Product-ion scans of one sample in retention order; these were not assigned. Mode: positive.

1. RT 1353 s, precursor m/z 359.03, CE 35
175.07 3, 264.87 6, 268.03 3, 268.98 3
312.97 3, 314.90 6, 317.99 3, 322.97 4
327.18 3, 338.99 4, 340.84 100, 341.89 8
342.54 4, 358.74 9

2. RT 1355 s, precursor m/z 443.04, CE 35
199.98 38, 232.05 11, 264.94 23, 266.08 100
323.00 16, 348.87 20, 383.15 13, 399.13 13
407.03 11, 423.13 12, 424.32 66, 424.98 89
425.94 68, 442.91 18

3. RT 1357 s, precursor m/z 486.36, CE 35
147.05 9, 199.06 15, 227.07 41, 242.03 16
260.17 100, 295.08 12, 371.96 10, 393.16 9
442.08 12, 443.10 11, 449.92 15, 467.41 25
468.03 75, 469.01 36

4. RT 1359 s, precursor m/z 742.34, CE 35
466.40 28, 627.60 22, 645.33 10, 648.72 10
698.23 13, 704.04 11, 705.64 19, 706.28 32
707.28 14, 712.34 15, 721.69 12, 722.46 11
723.83 100, 724.61 44

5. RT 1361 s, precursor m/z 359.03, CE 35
244.11 6, 264.80 5, 269.04 4, 269.85 4
313.28 4, 314.96 5, 317.98 3, 323.04 5
324.16 4, 339.00 4, 340.30 18, 341.01 100
342.09 15, 358.74 10

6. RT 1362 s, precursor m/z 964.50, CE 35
827.67 16, 849.84 57, 887.16 14, 903.43 14
917.39 13, 926.53 15, 927.44 24, 928.26 36
929.60 15, 930.62 30, 943.59 15, 945.76 100
946.50 65, 947.57 58

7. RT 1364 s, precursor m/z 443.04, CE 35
200.13 38, 231.91 10, 264.97 24, 266.05 82
323.07 14, 335.99 14, 348.90 12, 383.19 18
398.44 7, 407.01 7, 424.07 16, 424.91 100
426.06 64, 442.92 8

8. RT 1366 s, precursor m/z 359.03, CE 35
158.18 4, 175.13 6, 270.97 3, 311.26 5
314.34 4, 317.94 3, 322.34 3, 324.17 5
330.12 3, 338.90 5, 340.03 11, 341.04 100
342.29 12, 358.93 6

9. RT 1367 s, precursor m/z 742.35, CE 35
413.15 13, 466.23 34, 627.38 10, 628.10 28
682.55 11, 688.32 9, 698.57 15, 706.03 33
707.04 9, 712.53 10, 720.58 9, 721.92 10
723.38 41, 724.23 100

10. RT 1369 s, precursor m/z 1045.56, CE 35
521.30 6, 741.54 7, 758.45 13, 827.55 5
845.52 9, 983.55 6, 997.65 6, 1001.03 6
1001.68 24, 1009.49 14, 1010.47 7, 1015.68 27
1027.55 100, 1028.61 35

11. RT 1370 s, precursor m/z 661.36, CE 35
359.13 6, 546.64 21, 566.42 7, 582.41 6
599.28 7, 615.33 9, 617.45 22, 624.95 10
626.49 9, 641.01 6, 642.07 8, 643.27 100
644.40 33, 651.86 6

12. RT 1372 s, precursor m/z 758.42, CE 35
480.27 14, 513.35 18, 567.38 10, 643.82 21
694.59 29, 698.53 22, 705.71 11, 714.31 41
722.21 27, 723.35 15, 728.35 14, 739.82 48
740.66 100, 741.53 65

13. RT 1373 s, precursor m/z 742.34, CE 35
466.16 43, 628.09 21, 681.49 12, 682.48 14
698.40 39, 699.43 15, 706.26 34, 707.27 16
711.17 13, 712.25 12, 722.43 12, 723.64 88
724.41 100, 725.45 15

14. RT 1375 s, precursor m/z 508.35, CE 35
267.09 6, 380.26 100, 395.26 10, 413.92 5
414.87 6, 463.55 9, 464.41 6, 472.00 5
478.12 5, 480.16 5, 488.96 7, 490.00 47
490.97 22, 499.52 11

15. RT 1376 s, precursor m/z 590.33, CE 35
359.29 22, 477.09 7, 511.21 10, 528.36 8
529.51 11, 545.66 13, 546.35 81, 553.96 13
554.82 10, 555.56 12, 571.32 20, 572.19 100
573.16 65, 580.88 11

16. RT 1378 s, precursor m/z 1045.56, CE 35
521.16 9, 680.48 4, 698.45 4, 741.54 7
758.55 20, 845.48 7, 983.62 7, 997.56 9
1001.51 33, 1009.54 11, 1010.65 7, 1015.65 37
1027.54 100, 1028.53 38

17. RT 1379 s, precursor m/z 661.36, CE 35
546.53 21, 547.36 10, 566.51 9, 582.47 11
617.31 46, 624.92 12, 625.69 13, 626.45 12
627.50 15, 641.79 9, 642.82 60, 643.49 100
644.44 60, 651.86 12

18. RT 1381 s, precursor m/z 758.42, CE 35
480.25 11, 513.35 10, 644.03 15, 693.95 9
694.68 26, 696.44 8, 698.45 15, 714.43 32
722.46 10, 723.44 11, 728.39 10, 739.36 16
740.32 100, 741.37 66

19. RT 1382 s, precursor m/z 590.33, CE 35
359.26 15, 475.89 9, 495.91 6, 496.84 10
546.29 63, 553.97 11, 554.88 7, 555.51 11
556.48 7, 568.42 6, 571.11 9, 572.24 100
573.29 43, 581.01 8

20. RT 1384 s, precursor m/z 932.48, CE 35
521.15 8, 698.37 10, 741.49 14, 758.44 12
817.61 17, 884.02 12, 888.04 8, 888.75 20
895.94 9, 896.60 14, 902.57 31, 913.70 27
914.54 100, 915.53 38

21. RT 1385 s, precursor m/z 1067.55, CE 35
823.64 4, 867.54 10, 881.61 5, 893.45 13
911.54 100, 1005.74 6, 1006.80 3, 1007.70 12
1023.51 38, 1031.55 4, 1037.62 15, 1049.02 15
1049.66 33, 1050.56 6

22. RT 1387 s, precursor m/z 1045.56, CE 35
480.14 4, 503.24 4, 521.24 11, 698.42 5
741.58 12, 758.56 19, 845.49 11, 997.57 10
1001.62 31, 1009.59 10, 1010.60 8, 1015.63 37
1027.58 100, 1028.71 43

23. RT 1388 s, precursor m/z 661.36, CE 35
359.24 8, 524.90 5, 546.77 22, 566.31 7
582.49 9, 617.37 24, 625.37 12, 626.42 13
627.41 7, 641.04 9, 642.61 33, 643.37 100
644.38 48, 651.40 6

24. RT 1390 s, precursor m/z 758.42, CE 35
359.15 11, 480.15 17, 513.46 17, 643.83 21
694.65 40, 696.46 15, 698.35 37, 714.35 31
722.00 22, 723.43 19, 728.57 17, 739.91 85
740.63 100, 741.42 90

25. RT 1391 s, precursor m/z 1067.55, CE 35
867.46 16, 875.71 3, 881.62 5, 893.40 20
911.58 100, 993.73 4, 1006.39 4, 1007.66 11
1023.54 53, 1031.60 5, 1037.62 18, 1048.64 10
1049.55 57, 1050.63 8

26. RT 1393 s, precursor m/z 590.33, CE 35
342.29 10, 359.16 20, 475.82 17, 495.72 9
496.86 9, 546.28 70, 553.89 12, 554.79 12
569.68 8, 571.32 27, 572.21 100, 573.27 45
580.55 15, 581.42 10

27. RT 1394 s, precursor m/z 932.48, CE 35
758.52 24, 795.82 13, 817.73 35, 870.50 15
884.64 12, 888.58 24, 895.63 14, 896.38 30
897.39 14, 902.45 40, 913.12 13, 914.01 61
914.68 100, 915.72 41

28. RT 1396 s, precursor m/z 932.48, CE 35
663.42 8, 723.44 11, 741.38 11, 758.49 15
817.79 28, 818.68 10, 884.07 10, 885.84 10
888.59 25, 896.39 12, 902.42 39, 913.91 35
914.60 100, 915.65 42

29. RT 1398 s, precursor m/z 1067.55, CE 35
867.52 11, 881.50 3, 893.37 13, 911.46 100
952.72 3, 1005.41 8, 1007.51 6, 1019.81 3
1023.58 40, 1031.65 5, 1037.60 14, 1048.86 12
1049.62 37, 1050.72 6

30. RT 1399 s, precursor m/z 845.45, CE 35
708.67 5, 730.76 17, 731.67 11, 783.48 5
797.24 5, 798.39 6, 801.34 10, 808.73 12
809.47 14, 815.54 26, 825.10 9, 826.14 9
827.23 100, 828.40 23

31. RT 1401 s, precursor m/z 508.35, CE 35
267.35 4, 380.28 100, 393.93 6, 395.14 10
414.00 9, 414.95 5, 464.09 7, 464.82 4
471.94 5, 488.24 5, 489.24 8, 490.03 50
491.00 20, 499.05 10

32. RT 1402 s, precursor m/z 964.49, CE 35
827.53 9, 849.70 28, 887.40 10, 904.59 11
915.68 13, 927.57 30, 928.46 10, 929.36 15
933.45 23, 934.41 9, 935.56 14, 945.74 100
946.60 73, 947.67 29

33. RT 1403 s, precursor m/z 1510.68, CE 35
901.59 34, 936.56 50, 1007.51 36, 1059.31 24
1080.53 25, 1098.71 43, 1165.43 28, 1204.54 33
1236.70 51, 1346.61 23, 1356.50 37, 1364.64 100
1492.75 54, 1493.70 51

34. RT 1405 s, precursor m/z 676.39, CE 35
512.22 15, 561.98 39, 581.90 14, 616.84 14
629.69 18, 637.08 16, 639.97 33, 646.20 16
656.06 15, 657.10 14, 657.76 100, 658.48 89
659.35 15, 666.64 14

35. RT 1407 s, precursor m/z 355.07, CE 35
267.00 100, 270.07 8, 284.79 13, 309.09 4
310.09 4, 311.15 4, 319.00 4, 326.34 4
327.06 6, 336.41 15, 337.08 57, 338.18 6
339.07 4, 354.79 5

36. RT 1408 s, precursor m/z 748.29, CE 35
358.33 17, 391.01 18, 473.29 70, 505.12 40
633.79 55, 711.76 33, 712.43 19, 713.28 18
716.86 20, 717.95 21, 728.10 16, 729.65 100
730.43 96, 731.43 77

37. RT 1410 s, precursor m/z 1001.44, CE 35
358.16 17, 473.29 33, 640.37 24, 657.29 22
741.49 15, 758.30 18, 886.70 47, 938.45 16
965.12 22, 971.44 17, 973.38 23, 983.16 100
983.99 44, 984.68 26

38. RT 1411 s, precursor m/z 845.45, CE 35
570.90 10, 708.68 9, 730.06 9, 730.91 48
731.68 11, 798.84 11, 801.08 12, 808.79 11
809.40 12, 815.55 38, 824.98 16, 826.59 78
827.47 100, 828.48 28

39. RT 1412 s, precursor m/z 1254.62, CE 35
484.38 8, 675.46 9, 963.68 6, 1011.68 5
1050.34 6, 1163.22 9, 1190.71 6, 1206.66 14
1218.45 17, 1219.52 21, 1224.60 18, 1235.36 13
1236.57 100, 1237.61 31

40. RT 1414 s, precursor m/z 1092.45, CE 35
358.18 44, 473.28 69, 505.19 29, 717.17 28
748.30 48, 814.30 27, 831.55 30, 832.37 63
849.24 59, 861.39 51, 1001.47 75, 1057.48 38
1074.52 89, 1075.57 100

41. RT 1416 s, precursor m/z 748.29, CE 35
244.19 17, 341.27 13, 358.22 29, 391.10 13
456.30 13, 460.24 11, 473.22 90, 477.27 10
487.20 14, 488.11 11, 505.14 47, 713.31 14
730.25 45, 731.32 100

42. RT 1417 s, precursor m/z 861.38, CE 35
341.24 31, 358.27 51, 458.15 21, 473.27 100
529.32 24, 571.29 22, 588.34 48, 600.26 21
601.25 79, 618.20 99, 770.50 40, 826.42 44
843.37 82, 844.39 70

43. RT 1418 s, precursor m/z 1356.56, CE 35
473.27 19, 748.33 21, 861.36 13, 999.37 18
1021.44 16, 1078.38 14, 1092.42 24, 1095.36 17
1096.44 17, 1113.35 27, 1265.55 30, 1321.52 15
1338.59 100, 1339.59 34

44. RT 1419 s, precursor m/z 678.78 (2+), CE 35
358.28 15, 473.22 20, 511.29 14, 546.69 35
588.28 30, 591.22 15, 609.35 14, 660.69 20
669.97 25, 748.39 100, 861.47 71, 1021.46 59
1092.49 84, 1113.29 14

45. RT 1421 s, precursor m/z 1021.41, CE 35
358.26 4, 473.31 5, 505.28 2, 748.38 4
760.19 2, 761.22 3, 778.36 4, 906.44 2
930.50 5, 949.43 3, 986.50 4, 1002.80 2
1003.61 23, 1004.44 100

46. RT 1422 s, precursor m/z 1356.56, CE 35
473.25 17, 748.33 19, 981.33 14, 999.34 19
1021.48 14, 1078.37 12, 1092.51 25, 1095.47 16
1096.38 16, 1113.31 27, 1265.52 30, 1321.57 14
1338.48 100, 1339.52 37

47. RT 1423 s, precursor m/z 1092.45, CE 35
358.21 41, 473.28 69, 505.24 27, 735.26 25
748.43 51, 814.34 27, 831.37 30, 832.25 78
849.30 64, 861.42 54, 1001.51 81, 1057.43 35
1074.47 100, 1075.48 99

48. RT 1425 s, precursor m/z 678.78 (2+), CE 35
244.13 13, 318.10 14, 358.31 17, 473.14 21
546.71 51, 588.37 25, 591.27 17, 609.26 13
661.15 22, 669.82 29, 748.40 100, 861.42 80
1021.54 56, 1092.45 89

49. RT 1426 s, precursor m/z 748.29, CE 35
244.13 18, 341.18 17, 358.26 28, 391.09 15
456.20 15, 460.09 11, 473.31 100, 477.18 12
487.11 16, 488.07 12, 505.17 55, 713.30 18
730.51 60, 731.34 96

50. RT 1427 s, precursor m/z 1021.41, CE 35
358.19 4, 473.26 5, 664.11 2, 748.43 3
760.30 2, 761.21 3, 778.39 4, 906.44 2
930.49 5, 949.38 3, 986.44 4, 1002.84 2
1003.70 23, 1004.51 100

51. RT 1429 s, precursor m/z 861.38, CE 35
341.29 24, 358.18 49, 456.24 22, 473.28 100
571.30 22, 588.29 46, 600.44 26, 601.29 68
618.20 93, 770.38 43, 826.35 43, 842.88 25
843.49 66, 844.41 70

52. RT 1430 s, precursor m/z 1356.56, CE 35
473.25 20, 748.44 18, 999.38 19, 1021.45 18
1078.38 15, 1092.48 29, 1095.46 18, 1096.39 19
1113.32 27, 1265.50 37, 1321.63 15, 1337.95 16
1338.59 100, 1339.52 44

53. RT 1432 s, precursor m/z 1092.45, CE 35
358.19 45, 473.26 75, 505.25 29, 588.41 26
748.35 47, 814.23 33, 831.50 32, 832.36 67
849.21 56, 861.39 54, 1001.66 64, 1057.45 39
1074.39 100, 1075.45 97

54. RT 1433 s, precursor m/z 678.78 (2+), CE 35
318.01 13, 358.31 14, 473.27 21, 546.62 35
588.35 22, 591.15 13, 660.56 14, 661.36 14
669.98 28, 748.27 100, 861.48 69, 999.36 13
1021.45 61, 1092.52 88

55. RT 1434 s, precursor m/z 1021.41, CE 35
358.22 3, 473.28 6, 505.25 2, 748.31 3
760.31 2, 761.27 2, 778.21 5, 906.37 3
930.36 6, 949.44 3, 986.51 3, 1003.40 19
1004.42 100

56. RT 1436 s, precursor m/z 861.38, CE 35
341.27 26, 358.15 47, 456.21 23, 473.33 100
529.16 20, 588.34 48, 600.33 28, 601.20 67
618.25 86, 770.37 41, 826.42 47, 842.51 20
843.39 75, 844.38 61

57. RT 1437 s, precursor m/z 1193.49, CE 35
473.27 60, 664.15 29, 748.31 38, 861.39 40
915.29 28, 932.33 30, 933.30 73, 950.30 47
1004.48 42, 1021.44 65, 1102.55 66, 1149.67 87
1175.44 100, 1176.54 87

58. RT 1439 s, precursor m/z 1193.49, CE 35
473.41 40, 588.27 33, 748.45 32, 836.24 25
861.32 31, 932.29 31, 933.29 62, 950.44 32
1004.48 30, 1021.47 56, 1102.45 65, 1149.57 72
1175.53 100, 1176.61 73

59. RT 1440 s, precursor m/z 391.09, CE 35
241.06 7, 258.07 15, 259.10 20, 275.30 18
276.05 95, 282.06 17, 284.07 5, 299.99 78
328.03 32, 346.11 10, 354.95 7, 356.04 33
372.99 100, 374.05 69

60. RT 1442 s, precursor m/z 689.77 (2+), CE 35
244.15 14, 358.21 20, 473.19 45, 557.74 22
608.18 18, 644.31 20, 667.77 15, 672.25 20
679.87 13, 680.91 46, 906.38 100, 1021.36 79
1114.43 23, 1135.41 74

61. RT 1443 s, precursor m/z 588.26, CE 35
226.10 14, 244.15 49, 341.30 19, 358.17 40
442.17 4, 456.19 12, 473.29 100, 535.28 4
553.22 13, 569.41 9, 570.32 27, 571.28 41
578.58 8, 579.31 4

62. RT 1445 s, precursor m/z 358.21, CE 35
129.08 2, 130.02 7, 147.05 14, 195.10 2
211.97 3, 226.13 3, 244.31 6, 296.16 3
313.12 3, 322.23 10, 323.19 3, 340.09 16
341.14 100

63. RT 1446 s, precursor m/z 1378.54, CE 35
906.38 46, 930.34 8, 1021.35 86, 1135.50 19
1153.49 9, 1159.46 8, 1232.49 11, 1250.45 100
1269.57 9, 1287.55 35, 1334.62 11, 1360.06 19
1360.67 50, 1361.63 19

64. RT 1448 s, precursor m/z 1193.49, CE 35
473.23 53, 588.35 29, 748.31 35, 836.25 23
861.36 35, 932.41 37, 933.31 55, 950.28 37
1004.49 32, 1021.40 47, 1102.44 54, 1149.47 90
1175.54 100, 1176.51 65

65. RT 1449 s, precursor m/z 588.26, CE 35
226.04 16, 244.13 52, 341.24 22, 358.17 43
456.22 11, 473.29 100, 535.30 5, 542.00 5
543.01 5, 553.26 13, 569.37 8, 570.32 31
571.33 42, 578.50 6

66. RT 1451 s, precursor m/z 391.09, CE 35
258.12 18, 259.10 22, 275.13 24, 276.02 100
282.02 17, 299.33 8, 300.12 72, 328.06 37
346.08 12, 355.36 9, 356.13 35, 372.33 14
373.07 90, 374.03 62

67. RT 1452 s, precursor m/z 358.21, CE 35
129.13 3, 130.12 6, 147.12 15, 195.04 3
212.05 3, 226.12 2, 244.15 8, 296.15 4
313.26 3, 322.19 11, 323.11 3, 339.61 3
340.41 23, 341.22 100

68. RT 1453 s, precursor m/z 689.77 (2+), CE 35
358.23 21, 473.26 46, 557.83 23, 608.25 14
643.42 14, 644.34 17, 667.89 20, 672.11 29
679.77 22, 680.72 43, 906.36 100, 1021.40 80
1114.55 20, 1135.42 73

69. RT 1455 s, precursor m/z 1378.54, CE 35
834.42 9, 906.28 51, 930.41 9, 935.41 9
1021.40 99, 1135.39 18, 1232.52 14, 1250.47 100
1269.43 9, 1287.60 39, 1334.52 15, 1360.00 14
1360.63 65, 1361.60 20

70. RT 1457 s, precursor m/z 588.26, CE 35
226.13 13, 244.13 44, 341.07 21, 358.24 40
456.28 8, 473.21 100, 474.25 5, 535.26 5
543.04 5, 553.31 12, 569.58 10, 570.31 25
571.29 39, 578.92 7

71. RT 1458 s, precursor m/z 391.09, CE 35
240.99 7, 258.07 17, 259.10 21, 275.00 18
276.05 100, 282.05 17, 300.13 69, 328.06 32
346.14 9, 355.19 10, 356.09 33, 372.41 14
373.13 88, 374.06 68

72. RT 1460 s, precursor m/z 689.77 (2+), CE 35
358.24 26, 473.25 49, 557.76 20, 643.47 16
644.51 25, 667.82 24, 671.62 20, 672.44 22
679.94 23, 680.90 54, 906.37 100, 1021.44 79
1114.53 24, 1135.41 76

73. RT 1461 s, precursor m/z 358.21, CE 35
129.05 2, 130.11 7, 147.03 14, 212.13 2
226.08 2, 244.15 7, 296.16 5, 313.19 3
322.21 10, 323.13 3, 340.14 19, 341.22 100

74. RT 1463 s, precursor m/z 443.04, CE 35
200.10 30, 232.03 9, 264.96 30, 265.95 100
323.13 15, 327.17 9, 336.08 11, 351.12 8
355.07 6, 399.08 6, 406.93 8, 424.27 31
425.10 47, 426.14 47

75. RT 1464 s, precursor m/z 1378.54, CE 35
906.35 50, 930.46 8, 949.41 8, 1021.38 93
1135.41 17, 1153.51 9, 1232.50 13, 1250.44 100
1269.68 9, 1287.56 31, 1334.64 13, 1359.76 9
1360.60 75, 1361.69 18

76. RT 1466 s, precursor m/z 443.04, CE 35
199.98 40, 232.04 7, 264.95 34, 266.00 100
323.20 15, 336.03 12, 351.16 9, 355.11 7
399.07 6, 407.03 11, 424.27 35, 425.13 52
426.09 49, 434.03 7

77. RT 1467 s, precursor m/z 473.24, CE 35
147.09 3, 209.12 4, 226.09 26, 230.02 8
244.21 85, 340.38 5, 341.23 22, 358.20 85
359.16 5, 392.19 5, 438.21 6, 439.32 7
455.08 42, 456.19 100

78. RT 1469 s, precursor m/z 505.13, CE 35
256.99 20, 274.01 75, 275.32 22, 276.09 48
373.03 18, 389.13 20, 391.04 97, 414.19 19
469.16 17, 470.19 22, 477.16 34, 486.54 43
487.26 100, 488.23 61

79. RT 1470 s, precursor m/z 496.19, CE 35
265.07 12, 318.05 23, 333.10 11, 353.19 30
367.13 43, 380.08 24, 404.56 13, 405.18 34
450.96 11, 452.08 11, 468.05 54, 477.34 34
478.17 100, 479.23 28

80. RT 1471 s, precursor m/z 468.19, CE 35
265.10 16, 318.13 12, 335.09 4, 335.99 9
353.12 100, 373.97 2, 423.06 3, 424.06 2
432.15 3, 435.92 5, 439.83 2, 449.22 7
450.09 25, 451.03 9

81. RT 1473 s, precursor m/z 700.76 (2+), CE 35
495.24 33, 588.42 17, 627.81 21, 636.15 21
636.94 100, 646.16 26, 655.61 25, 678.72 18
682.35 31, 683.32 32, 691.02 23, 691.99 92
906.26 59, 1021.52 28

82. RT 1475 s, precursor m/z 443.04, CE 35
155.90 8, 200.12 37, 232.12 9, 265.03 30
265.99 100, 323.06 16, 336.03 13, 351.17 10
398.10 8, 399.02 7, 407.02 12, 424.27 38
425.10 51, 426.04 44

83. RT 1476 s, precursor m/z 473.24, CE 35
147.14 4, 226.15 23, 230.05 6, 244.18 88
310.23 4, 340.39 4, 341.30 17, 358.16 80
359.09 5, 411.37 4, 438.17 7, 439.29 6
455.11 48, 456.19 100

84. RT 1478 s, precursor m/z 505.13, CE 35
257.04 22, 274.04 67, 275.15 16, 276.08 50
373.13 17, 389.06 19, 391.07 86, 392.16 14
469.05 14, 470.15 19, 477.16 35, 486.50 38
487.21 100, 488.18 61

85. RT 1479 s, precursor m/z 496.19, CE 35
252.11 10, 265.04 9, 318.12 20, 353.29 24
367.13 39, 380.19 17, 405.09 30, 450.27 9
451.85 12, 460.11 10, 468.16 40, 477.09 14
478.09 100, 479.23 27

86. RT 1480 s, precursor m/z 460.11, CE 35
230.09 43, 276.03 20, 300.18 29, 332.15 23
369.12 18, 373.18 48, 391.02 55, 416.07 22
424.00 23, 425.00 17, 432.12 22, 441.58 54
442.22 100, 443.21 42

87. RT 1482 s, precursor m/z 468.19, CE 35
265.07 13, 318.03 12, 335.22 6, 336.11 7
353.10 100, 377.04 3, 422.30 4, 423.35 3
424.05 3, 432.12 5, 436.02 4, 449.23 5
449.98 24, 450.92 9

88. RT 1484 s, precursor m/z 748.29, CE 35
244.15 17, 341.35 12, 358.24 27, 391.03 14
456.35 14, 460.17 12, 473.25 90, 477.11 11
487.23 14, 488.19 11, 505.07 50, 713.36 13
730.39 51, 731.34 100

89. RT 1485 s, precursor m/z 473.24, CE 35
226.17 25, 230.12 8, 244.10 92, 340.43 6
341.22 18, 358.23 86, 359.17 7, 410.77 5
421.22 5, 438.22 10, 439.22 11, 454.50 10
455.29 59, 456.23 100

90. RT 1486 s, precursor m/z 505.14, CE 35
230.10 14, 257.05 19, 274.02 62, 275.97 44
373.02 18, 389.16 18, 391.00 83, 414.17 14
469.21 15, 470.18 16, 477.20 28, 486.32 19
487.14 100, 488.10 54

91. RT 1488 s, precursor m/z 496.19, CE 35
318.29 16, 333.02 12, 353.13 38, 367.18 40
380.20 15, 405.01 48, 450.34 11, 451.37 13
452.24 12, 459.95 15, 468.18 57, 477.50 54
478.16 100, 479.18 38

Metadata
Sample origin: Homo sapiens
Instrument: Thermo LTQ XL
Preparation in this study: Sweat pooled, frozen, lyophilized; SDS-PAGE in 2 gels (175 ug peptides or 2 ug protein), slices excised, in-gel digested, reversed-phase nanoLC-MS/MS (Easy-Spray PepMap) on LTQ XL.
Study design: In-gel proteomic characterization of pooled exercise-induced sweat to deepen coverage of the sweat protein content. Pooled sweat was separated on two SDS-PAGE gels with different loading (peptide-based vs protein-based), and gel slices were analysed.
Treatment: exercise on treadmill
Material: sweat
Fraction: gel slice 6
Method: gel loaded with 175ug_Peptide
Dataset: The in-gel proteomic characterization of exercise-induced sweat - (part III)
